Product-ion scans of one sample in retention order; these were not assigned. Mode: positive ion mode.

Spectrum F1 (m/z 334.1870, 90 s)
97.0583 36, 99.0434 14
109.1225 18, 111.0490 10
115.1318 32, 123.0814 12
125.0091 7, 139.0392 7
141.1427 8, 149.0044 25
155.1937 6, 157.1373 18
165.1321 7, 167.1272 20
169.1374 25, 171.0901 31
173.0987 7, 187.2088 7
204.2139 13, 257.1385 15
267.2156 6, 271.0832 19
274.1829 7, 275.0592 6
277.1849 6, 299.1590 26
316.1170 31, 317.1746 100

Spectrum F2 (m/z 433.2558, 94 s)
141.1783 9, 211.1246 7
267.1388 6, 271.0363 6
275.1687 9, 285.0818 5
289.1490 7, 319.0514 6
320.9586 32, 322.9032 24
329.2297 10, 335.1992 6
345.2138 13, 347.7366 6
349.1013 5, 355.2667 6
356.2177 7, 361.1906 5
373.0139 26, 374.0027 8
375.0857 7, 387.2828 15
389.1691 18, 391.2681 5
397.2867 11, 398.2146 7
415.2353 100, 416.1941 70

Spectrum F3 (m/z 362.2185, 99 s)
99.0692 13, 101.1033 10
109.1474 4, 111.1288 7
113.1184 11, 123.1318 6
139.1254 3, 141.1187 5
157.0999 14, 169.1209 5
201.0990 3, 227.1282 3
232.2538 7, 265.3176 3
285.0990 8, 299.1888 7
302.1073 9, 303.0963 8
303.9988 3, 305.1500 5
309.1131 3, 317.3364 3
319.2964 5, 326.4032 3
327.1758 16, 344.2935 24
345.2555 100, 346.2847 3

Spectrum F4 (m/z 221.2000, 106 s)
111.0697 2, 113.0369 6
123.1139 2, 125.1111 2
127.1463 2, 133.1371 4
137.1108 1, 151.1378 4
158.1550 1, 159.1493 1
161.1923 13, 162.1988 2
163.1687 6, 165.2131 7
175.2285 10, 177.1451 3
179.2098 9, 179.9269 1
185.1013 1, 189.1969 2
203.1042 63, 204.1825 5
221.2020 100

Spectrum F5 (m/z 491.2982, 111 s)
169.1714 8, 265.1898 9
319.1141 10, 321.2624 8
329.1169 6, 361.2486 8
371.1591 8, 387.2877 7
393.2445 9, 403.2694 21
406.1517 7, 415.2849 7
417.1387 10, 419.1738 7
427.3601 9, 428.1159 6
429.1947 7, 431.1348 38
432.4898 10, 433.3371 18
435.2940 8, 445.2987 10
446.4543 8, 447.1997 13
455.3248 13, 456.2907 18
473.1893 100, 474.2708 42

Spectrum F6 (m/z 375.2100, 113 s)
109.0256 6, 123.0988 9
193.2165 6, 206.8513 8
212.9893 8, 233.0053 6
255.2369 10, 271.1292 8
275.1663 6, 279.1158 7
287.2677 10, 288.0860 8
301.1383 9, 311.9083 10
313.1411 13, 315.0825 19
316.2010 7, 317.1815 17
319.1179 21, 329.2247 9
331.0350 27, 331.9711 6
333.1701 7, 339.2103 19
340.2283 16, 347.3652 15
357.2260 100, 358.2683 56

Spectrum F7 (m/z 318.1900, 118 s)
95.1114 6, 97.0830 11
99.1285 19, 101.0961 5
111.0142 4, 113.1408 4
115.1139 4, 123.0188 3
125.0892 3, 127.1569 3
137.1418 2, 141.1602 5
143.1207 3, 155.1903 3
156.9944 28, 165.0982 3
169.2042 10, 171.0849 3
183.2275 3, 186.8537 2
203.0645 2, 243.1172 9
258.0313 2, 274.1381 2
283.1977 8, 290.3080 1
300.1257 11, 301.1666 100

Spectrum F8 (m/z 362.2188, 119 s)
95.0814 4, 97.1301 10
99.1243 12, 101.1119 10
111.0671 7, 115.1492 6
123.1619 6, 135.1132 3
139.1464 4, 141.1331 6
157.1550 14, 181.2161 3
211.1586 3, 215.0659 6
232.1948 6, 271.1768 3
277.1276 3, 285.1782 14
299.2983 5, 302.2046 8
303.1848 12, 318.1855 4
319.2173 6, 320.7444 3
327.2596 21, 344.1150 22
345.1476 100, 345.9344 3

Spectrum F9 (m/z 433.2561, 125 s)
127.1297 12, 211.1363 11
213.2343 8, 261.1613 8
275.0706 9, 289.1510 16
291.1360 8, 305.7778 7
313.1903 12, 318.9366 10
320.9909 27, 322.9439 24
333.1070 9, 335.0551 9
345.2391 15, 359.2188 10
373.2268 32, 375.2769 15
387.1143 10, 389.1560 14
391.1049 8, 398.1700 15
399.1461 8, 415.1353 100
416.1599 68, 422.3654 7
424.7759 13, 427.4748 19

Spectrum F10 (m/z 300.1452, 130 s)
212.2686 1, 237.0146 1
254.2100 1, 255.1588 1
264.2417 1, 265.2207 1
282.1691 5, 283.1312 12
300.1481 100

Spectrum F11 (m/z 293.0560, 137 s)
197.0269 38, 199.0980 1
215.0419 91, 228.9638 1
242.9864 13, 260.9999 100
275.0260 62

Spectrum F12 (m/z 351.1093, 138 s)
123.0985 8, 153.1524 5
156.0452 6, 163.1325 21
164.1893 10, 171.1776 21
192.1691 13, 196.1464 5
201.1530 4, 209.1936 7
210.1452 100, 211.1735 45
219.1637 5, 231.1656 5
267.1629 5, 291.1714 21
293.0105 23, 303.3706 8
304.3539 20, 307.2262 8
308.3026 6, 309.2133 7
315.3157 7, 319.1256 6
331.3092 18, 332.3109 57
333.3199 90, 334.2163 12

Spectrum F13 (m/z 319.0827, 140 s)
107.0186 20, 110.0651 100
114.0448 16, 125.0625 17
163.1172 41, 169.0863 25
201.0551 26, 212.0078 20
223.0793 34, 256.0986 45
272.1757 37, 283.1132 26
284.0920 24, 319.0827 32

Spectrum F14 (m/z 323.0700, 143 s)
97.0050 21, 101.0599 4
117.0106 2, 127.0159 100
129.0549 1, 133.0864 4
147.0211 3, 149.0367 8
165.0319 2, 167.0472 13
173.0813 2, 175.0977 1
179.0474 8, 195.0424 4
196.0459 6, 197.0581 64
227.0688 52, 239.1500 4
243.0184 2, 245.0201 1
245.0793 48, 273.0297 17
280.1764 27, 291.0403 4
305.0561 2, 323.0675 3

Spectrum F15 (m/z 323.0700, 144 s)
133.0583 2, 155.0756 1
173.1455 2, 195.2150 2
196.0549 1, 197.0463 20
217.1911 2, 227.0630 26
235.1097 2, 239.1502 9
245.0616 100, 263.1346 1
273.0470 17, 280.1829 21
291.0392 71, 305.0913 39

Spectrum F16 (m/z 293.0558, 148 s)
197.0468 39, 215.0489 98
229.0027 1, 243.0215 15
261.0385 100, 275.0319 64

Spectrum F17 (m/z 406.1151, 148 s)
114.0484 100, 114.9272 3
166.0965 2, 213.2142 3
243.1571 3, 258.2446 2
265.3104 4, 292.2185 2
293.1027 35, 293.7949 4
296.2000 3, 334.1966 2
345.3592 2, 346.1985 4
347.0533 3, 348.1530 2
349.2129 5, 361.2845 4
363.3136 3, 370.1461 3
373.2679 14, 374.1934 8
388.2784 6, 389.2033 11
394.2569 4, 397.0611 7
398.3351 4, 400.3973 4

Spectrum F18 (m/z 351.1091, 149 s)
123.1159 8, 133.1756 8
136.1379 18, 137.0447 18
163.0726 12, 163.9842 10
171.1770 8, 181.0183 12
193.1415 12, 210.1612 69
211.1504 30, 218.2684 10
235.2536 10, 237.0704 100
238.0962 94, 249.1829 26
254.1739 9, 263.2623 17
269.0561 16, 277.2105 13
291.1113 32, 293.0793 31
305.3170 9, 308.2795 14
319.1548 17, 331.2928 26
333.3239 60, 334.1196 8

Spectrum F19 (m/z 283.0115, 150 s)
89.0380 62, 133.0516 94
151.0628 2, 177.0621 100
195.1255 19, 209.0438 3
221.1885 6, 223.0115 10
239.1494 10, 265.1213 21
266.0909 3

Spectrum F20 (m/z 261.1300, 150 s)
165.1450 4, 183.0708 87
186.0415 2, 197.1071 2
201.0273 1, 203.1032 2
225.0999 14, 229.0156 100
243.2704 2

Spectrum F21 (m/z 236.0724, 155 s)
87.0693 2, 104.1130 9
131.1575 5, 134.1198 2
159.1446 4, 173.1422 100
174.1826 4, 175.1135 3
176.1966 2, 204.1620 3
207.1326 6, 208.1273 3
217.2016 6, 218.1338 5
219.0829 13

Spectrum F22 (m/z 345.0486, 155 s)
104.9925 3, 118.9873 1
127.0160 3, 148.9980 5
189.0294 1, 219.0402 5
227.0690 4, 249.0509 6
262.9827 2, 267.0620 2
269.1566 1, 313.0224 12
345.0490 100

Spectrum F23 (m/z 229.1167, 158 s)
109.1246 4, 117.0608 9
123.1672 5, 125.1025 4
138.8345 4, 141.1811 4
147.0111 23, 154.1272 66
165.0329 100, 166.0837 6
168.1429 3, 169.1064 31
185.0616 9, 186.1989 37
187.1555 6, 196.0883 4
197.1793 88, 199.0634 7
201.1605 5, 210.2044 13
211.1705 52, 212.1287 17

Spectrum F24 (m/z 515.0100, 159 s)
104.9925 33, 186.9961 100
268.9995 47

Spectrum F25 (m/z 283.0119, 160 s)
89.0715 15, 123.1047 1
133.1208 28, 155.0638 1
177.0502 29, 179.1678 1
181.1260 1, 187.0063 1
195.1666 5, 201.1216 2
205.2619 1, 208.1640 3
209.1092 3, 211.1750 1
219.1371 2, 221.1852 3
223.0641 7, 225.1378 1
237.1394 1, 239.2026 5
240.2575 1, 247.2997 1
251.1396 1, 265.1060 8
266.1165 3, 283.0128 100

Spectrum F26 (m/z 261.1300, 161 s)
125.0838 3, 147.0154 4
156.9639 3, 165.0902 5
179.1776 3, 183.0455 71
201.0570 7, 215.2260 3
225.0927 100, 226.1132 6
228.9572 100, 243.1183 11

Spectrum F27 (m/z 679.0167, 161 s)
104.9924 11, 186.9960 49
268.9994 100, 351.0038 1

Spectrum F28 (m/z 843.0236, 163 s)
514.9866 16, 597.0824 5
678.0941 6, 679.0768 100
759.6592 1, 761.0339 42

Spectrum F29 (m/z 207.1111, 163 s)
59.0166 4, 97.1135 4
120.1475 3, 121.1567 19
131.1725 33, 132.0829 4
133.1481 17, 135.1151 5
143.0667 10, 147.0335 25
148.0099 3, 149.1402 18
150.9653 7, 161.1046 8
163.0350 8, 164.0096 11
189.1655 100, 190.0777 8

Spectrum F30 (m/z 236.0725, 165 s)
104.0661 3, 134.1555 3
159.1423 18, 173.0391 100
174.0306 4, 197.1472 9
204.0878 6, 207.2418 3
208.2303 3, 217.0822 3
218.1266 4

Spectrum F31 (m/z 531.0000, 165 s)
104.9924 9, 128.9538 2
144.9853 11, 159.0015 2
186.9960 25, 202.9701 4
203.0301 2, 203.1747 4
226.9886 100, 241.0044 17
268.9995 36, 284.9727 3
285.1777 5, 308.9916 3
367.1832 4, 390.9954 2

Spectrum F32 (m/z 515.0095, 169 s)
104.9925 33, 128.9540 3
186.9961 100, 268.9996 49
351.2503 1

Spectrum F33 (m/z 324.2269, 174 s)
249.2066 100, 263.1020 1
264.2459 1, 265.2120 1
266.1692 2, 291.1403 3
292.2331 2, 306.3044 5
307.2221 3

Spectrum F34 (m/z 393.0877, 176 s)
305.1356 1, 318.2319 2
331.2634 1, 333.1797 4
335.1437 2, 337.0171 100
349.1404 2, 350.1813 1
357.1449 2, 361.2090 1
375.2196 10, 376.2658 1

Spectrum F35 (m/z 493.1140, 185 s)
211.0567 9, 271.3053 10
285.2470 11, 291.3277 10
293.1828 13, 323.1874 10
335.3489 14, 354.2745 10
373.2532 14, 393.2064 13
403.3421 15, 405.2438 24
411.1501 11, 419.3282 14
421.7050 11, 431.1816 11
432.2031 12, 433.2395 37
434.1705 13, 435.1997 40
448.7465 12, 449.4915 9
457.3186 23, 458.2730 11
460.3928 9, 474.3035 37
475.2609 100, 476.2519 18

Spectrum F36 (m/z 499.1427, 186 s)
189.0319 16, 198.9930 14
213.0088 16, 245.0948 22
331.0872 4, 387.0174 29
387.1510 2, 443.0804 100
499.1428 11

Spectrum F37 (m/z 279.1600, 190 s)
109.1341 2, 123.1461 3
132.9192 3, 146.0471 70
149.0207 20, 151.1131 3
161.1049 2, 163.1766 2
167.1667 3, 174.1467 20
177.0950 2, 179.1685 2
191.2439 3, 199.0547 2
201.2538 3, 205.0161 100
209.1649 2, 219.1875 15
221.1552 6, 223.1816 3
233.2072 5, 236.2450 2
237.1493 2, 243.1854 11
247.1848 7, 251.1750 5
261.1575 70, 262.1557 5

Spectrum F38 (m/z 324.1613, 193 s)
99.0439 2, 162.0857 2
165.1079 1, 175.0952 2
177.1092 1, 178.1165 2
187.0954 1, 188.1242 1
207.1182 1, 208.1277 6
216.0964 2, 217.1030 4
230.1008 2, 231.1075 5
232.1137 8, 233.1226 4
248.1092 1, 259.1025 9
260.1088 21, 263.1337 19
264.1409 3, 290.1230 2
291.1289 80, 292.1348 11
294.1506 12, 306.1708 1
324.1608 100

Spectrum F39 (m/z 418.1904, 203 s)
296.2988 1, 297.2081 1
341.2258 1, 358.2700 1
382.2434 1, 383.2532 1
399.2603 1, 400.2898 3
401.2162 5, 418.1896 100

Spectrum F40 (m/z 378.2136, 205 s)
85.1056 6, 97.1244 11
99.1188 18, 101.0950 6
111.0968 11, 113.0524 11
115.0870 22, 123.0671 11
137.1301 7, 139.1025 7
141.1742 15, 143.0298 6
155.1811 11, 157.1075 22
171.0952 8, 248.2121 10
290.2391 13, 301.1631 6
318.2447 17, 320.1353 13
331.4003 6, 332.3087 8
335.3576 10, 342.2922 27
343.2965 28, 346.3177 33
360.2234 100, 361.1526 67

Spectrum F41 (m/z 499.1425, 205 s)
189.0318 25, 198.9930 20
213.0087 2, 245.0948 35
361.2363 3, 387.0174 31
443.0803 100, 499.1430 8

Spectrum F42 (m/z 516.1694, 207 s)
94.9499 4, 100.1021 3
101.1047 3, 111.0412 4
130.8809 3, 133.0865 13
177.1128 5, 229.0101 4
378.2129 8, 380.2693 4
401.2158 100, 443.0801 17
512.1309 4

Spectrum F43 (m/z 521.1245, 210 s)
277.0687 7, 307.3100 8
314.9659 8, 321.0882 7
389.4105 7, 391.2653 10
401.1934 17, 407.3239 12
421.1283 8, 433.1631 9
436.3082 9, 441.3041 12
442.3829 8, 447.2809 7
458.7352 7, 459.4771 8
460.6520 15, 461.3591 26
463.1599 64, 477.3133 18
485.3113 17, 486.3116 17
489.1743 12, 501.3399 10
502.6646 35, 503.2698 100
504.3271 39, 512.4381 8

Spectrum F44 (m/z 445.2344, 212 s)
189.1749 2, 192.1532 2
239.1592 2, 245.2066 3
253.1618 2, 255.2450 2
295.2292 2, 297.2127 2
301.2525 2, 313.2173 3
315.1323 2, 325.1198 2
329.2061 2, 357.2478 4
369.3029 2, 385.2385 8
386.2824 2, 387.1981 5
389.0428 4, 399.3096 2
401.3619 2, 409.0762 4
410.2017 4, 413.3067 3
427.2357 55, 428.3237 100
429.0818 16, 436.5286 2

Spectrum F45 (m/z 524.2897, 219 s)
373.4315 2, 402.7834 1
427.4610 1, 436.3331 1
444.3414 100, 449.1014 1
452.7206 3, 461.4669 1
464.2492 4, 465.1537 3
466.3040 4, 476.4170 2
478.1991 1, 479.5851 3
480.4068 2, 481.2359 1
484.6827 1, 488.3814 1
489.3194 2, 490.4025 1
492.3307 1, 505.4692 1
506.3802 11, 507.0794 35
515.9033 40, 518.7728 2
520.2193 4

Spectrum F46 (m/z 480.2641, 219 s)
114.0019 8, 163.1579 8
174.9219 9, 179.0478 13
180.0420 42, 181.0274 14
195.0448 14, 308.9852 7
313.1218 20, 316.1833 11
365.8414 9, 369.1838 64
395.1425 8, 400.3048 8
407.1033 30, 420.1828 12
424.1299 74, 454.4434 9
463.1662 100, 480.2595 23

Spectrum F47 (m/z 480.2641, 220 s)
123.1659 2, 297.1955 2
310.1191 2, 365.2494 2
367.3966 1, 392.2362 2
393.2411 4, 395.1513 2
400.3838 35, 403.3177 2
417.2986 2, 420.3088 8
421.1725 5, 422.3513 4
424.2129 12, 425.2454 8
436.2856 2, 437.2975 2
444.4000 3, 445.2926 5
447.2630 2, 461.3713 3
462.3832 17, 463.2054 100
464.2502 5, 471.8396 15
472.4611 7, 474.7031 2

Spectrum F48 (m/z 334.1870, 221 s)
97.0740 29, 99.0710 21
101.0522 40, 109.0630 21
111.1108 13, 113.0477 23
115.0705 17, 123.0339 18
125.1376 8, 131.0763 12
149.0397 19, 155.1438 9
157.1526 15, 167.0835 21
169.1722 28, 171.1508 34
204.1196 8, 257.1582 10
271.1041 10, 272.2801 9
274.2249 14, 288.2742 9
290.1487 8, 297.9558 13
299.1079 24, 315.2582 13
316.2653 75, 317.1588 100

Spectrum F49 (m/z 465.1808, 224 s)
331.1591 4, 377.1604 2
387.2086 61, 387.8693 2
407.2006 2, 408.1884 5
409.1587 50, 433.1625 100
447.2766 2

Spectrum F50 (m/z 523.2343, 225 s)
279.1402 3, 307.3496 3
309.1711 4, 337.2397 4
365.2398 4, 377.2291 3
407.0757 4, 409.2980 3
415.2003 3, 419.3604 4
433.3967 4, 435.3067 7
443.8836 4, 449.2468 4
458.9092 10, 461.2740 6
463.2633 27, 465.1790 100
475.2385 4, 479.2958 3
487.2317 7, 491.5369 3
504.6942 8, 505.3591 30
506.1978 19, 507.2912 3
514.8495 21, 517.2168 5

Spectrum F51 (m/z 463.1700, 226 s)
275.0090 12, 351.0406 17
407.1035 100, 463.1675 39

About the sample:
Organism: Homo sapiens
MS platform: LTQ Velos ETD
Method: LC-MS/MS lipidomics, positive mode
Material: cerebrospinal fluid
Clinical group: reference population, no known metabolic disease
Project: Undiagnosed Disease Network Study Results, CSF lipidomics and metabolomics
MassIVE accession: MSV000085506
